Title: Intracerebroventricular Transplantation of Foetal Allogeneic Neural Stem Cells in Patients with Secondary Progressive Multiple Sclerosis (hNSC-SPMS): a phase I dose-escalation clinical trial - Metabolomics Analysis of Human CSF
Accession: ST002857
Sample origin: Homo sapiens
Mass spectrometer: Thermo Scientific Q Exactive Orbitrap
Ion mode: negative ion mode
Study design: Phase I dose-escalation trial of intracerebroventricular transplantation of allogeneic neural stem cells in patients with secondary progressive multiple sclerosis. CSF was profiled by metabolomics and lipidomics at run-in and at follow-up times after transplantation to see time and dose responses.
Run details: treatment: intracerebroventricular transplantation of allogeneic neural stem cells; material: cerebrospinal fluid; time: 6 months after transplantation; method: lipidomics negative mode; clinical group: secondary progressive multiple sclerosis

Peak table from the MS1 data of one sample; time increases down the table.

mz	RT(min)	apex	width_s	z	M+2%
783.1137	3.29	3.6e4	7	-	-
341.2085	3.29	1.1e4	8	-	-
283.0290	3.30	9.7e4	26	-	-
339.3271	3.30	6.6e4	4	1	-
344.0389	3.30	3.9e4	23	-	-
167.0898	3.30	2.0e4	32	-	-
244.1555	3.30	1.3e4	66	-	-
360.9771	3.30	1.2e4	23	-	-
182.0928	3.30	1.2e4	4	-	-
729.1791	3.31	6.7e4	6	-	-
730.1784	3.31	5.3e4	6	-	-
299.0066	3.31	4.8e4	25	-	-
731.1772	3.31	4.1e4	4	1	-
533.3526	3.31	3.8e4	22	-	-
345.0344	3.31	3.6e4	24	-	-
269.0134	3.31	2.9e4	24	-	-
177.9676	3.31	2.0e4	34	-	-
441.0179	3.31	1.9e4	21	-	-
261.1458	3.31	1.8e4	72	-	-
453.3955	3.31	1.7e4	8	-	-
156.9802	3.31	1.1e4	21	-	-
198.1132	3.32	2.4e4	44	-	-
317.9771	3.32	1.4e4	19	-	-
194.1181	3.32	1.3e4	20	-	-
135.0553	3.32	1.1e4	25	-	-
767.2066	3.32	2.0e4	6	-	-
563.1303	3.32	1.5e4	5	-	-
188.9713	3.32	1.4e4	25	-	-
206.0932	3.32	1.3e4	59	-	-
171.0767	3.32	1.2e4	2	-	-
231.0905	3.32	1.2e4	42	-	-
286.2030	3.32	1.1e4	17	-	-
159.0766	3.32	9.3e3	4	-	-
343.0376	3.33	1.1e5	27	-	-
365.0321	3.33	2.4e4	21	-	-
425.0407	3.33	1.6e4	21	-	-
583.1027	3.33	1.6e4	6	-	-
761.5846	3.33	1.5e4	3	-	-
321.0508	3.33	1.3e4	22	-	-
152.0820	3.33	1.3e4	41	-	-
351.0165	3.33	1.2e4	5	-	-
222.6796	3.34	2.9e4	6	-	-
833.1909	3.34	2.8e4	7	-	-
376.9880	3.34	2.5e4	28	-	-
285.0267	3.34	1.9e4	14	-	-
534.3551	3.34	1.8e4	23	-	-
394.9818	3.34	1.7e4	22	-	-
432.1243	3.34	1.2e4	5	-	-
159.0141	3.35	2.3e4	30	-	-
379.0040	3.35	2.2e4	26	-	-
460.0803	3.35	1.4e4	4	-	-
194.9813	3.35	2.6e4	26	-	-
318.9943	3.35	2.4e4	30	-	-
284.0306	3.35	1.6e4	18	-	-
238.9899	3.36	3.8e4	29	-	-
237.9923	3.36	3.8e4	21	-	-
353.3431	3.36	3.2e4	7	-	-
271.9410	3.36	2.3e4	24	-	-
188.0099	3.36	2.1e4	25	-	-
840.5770	3.36	1.5e4	6	-	-
327.1929	3.36	8.9e3	4	-	-
834.1918	3.37	2.7e4	5	1	43
377.9855	3.37	2.5e4	25	-	-
871.1656	3.37	2.2e4	5	1	-
896.1905	3.37	2.2e4	4	1	66
869.1674	3.37	2.2e4	6	-	-
166.0978	3.37	1.6e4	33	-	-
400.9988	3.37	1.4e4	20	-	-
209.0930	3.37	1.3e4	43	-	-
189.1028	3.37	1.1e4	7	-	-
180.0772	3.37	9.9e3	9	-	-
280.1671	3.37	9.3e3	11	-	-
157.0974	3.38	5.1e4	72	-	-
361.0122	3.38	2.1e4	25	-	-
870.1683	3.38	2.0e4	7	-	-
815.1806	3.38	1.6e4	5	-	-
378.9844	3.38	1.5e4	24	-	-
816.1806	3.38	1.4e4	3	-	-
364.9887	3.38	1.0e4	5	-	-
315.0064	3.38	9.2e3	2	-	-
238.1561	3.38	8.1e3	7	-	-
337.2366	3.38	2.1e4	34	-	-
229.9296	3.38	1.6e4	30	-	-
140.0819	3.38	1.3e4	11	-	-
245.1062	3.38	1.0e4	8	-	-
329.0220	3.39	3.7e4	25	-	-
646.1321	3.39	1.4e4	14	-	-
190.9855	3.39	1.3e4	27	-	-
175.0870	3.39	1.2e4	12	-	-
258.9845	3.39	1.1e4	14	-	-
184.0096	3.39	9.3e3	9	-	-
308.1624	3.39	9.2e3	2	-	-
263.1518	3.39	8.0e3	3	-	-
254.9487	3.40	1.7e4	27	-	-
331.0197	3.40	1.3e4	15	-	-
247.0138	3.40	1.2e4	24	-	-
346.0123	3.40	1.2e4	23	-	-
195.0772	3.40	1.1e4	16	-	-
270.2160	3.40	1.1e4	8	-	-
182.1180	3.40	1.1e4	9	-	-
